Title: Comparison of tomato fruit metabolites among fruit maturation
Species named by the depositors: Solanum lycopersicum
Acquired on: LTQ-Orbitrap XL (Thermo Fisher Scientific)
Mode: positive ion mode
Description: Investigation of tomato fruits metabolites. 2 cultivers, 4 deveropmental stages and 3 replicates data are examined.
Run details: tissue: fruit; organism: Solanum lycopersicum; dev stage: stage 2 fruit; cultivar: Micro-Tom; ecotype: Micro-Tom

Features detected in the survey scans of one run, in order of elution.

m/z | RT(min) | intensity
154.050 | 1.73 | 6.3e4
302.087 | 1.73 | 5.5e4
229.155 | 1.75 | 1.9e5
253.128 | 1.78 | 2.8e5
270.155 | 1.78 | 1.1e5
267.097 | 1.78 | 7.8e4
149.081 | 1.78 | 6.1e4
242.982 | 1.78 | 4.5e4
327.256 | 1.78 | 4.2e4
512.197 | 1.81 | 2.9e5
328.160 | 1.81 | 1.5e5
171.065 | 1.81 | 5.5e4
167.136 | 1.81 | 5.0e4
285.096 | 1.81 | 4.4e4
567.191 | 1.83 | 8.7e4
439.145 | 1.83 | 7.0e4
456.171 | 1.83 | 6.9e4
311.134 | 1.83 | 4.9e4
322.055 | 1.83 | 4.5e4
151.097 | 1.83 | 4.1e4
322.107 | 1.86 | 2.6e5
680.225 | 1.86 | 4.4e4
198.649 | 1.86 | 4.1e4
383.145 | 1.89 | 8.5e4
284.134 | 1.89 | 6.5e4
453.186 | 1.92 | 2.9e5
360.129 | 1.92 | 5.3e4
378.139 | 1.92 | 5.2e4
315.048 | 1.95 | 2.7e5
614.229 | 1.95 | 1.5e5
327.244 | 1.95 | 4.0e4
151.039 | 1.95 | 3.9e4
322.150 | 1.98 | 2.7e5
294.118 | 1.98 | 1.1e5
299.074 | 1.98 | 9.7e4
178.536 | 1.98 | 4.7e4
282.155 | 1.98 | 4.3e4
301.050 | 2.01 | 5.2e4
346.113 | 2.01 | 3.9e4
473.105 | 2.04 | 6.9e4
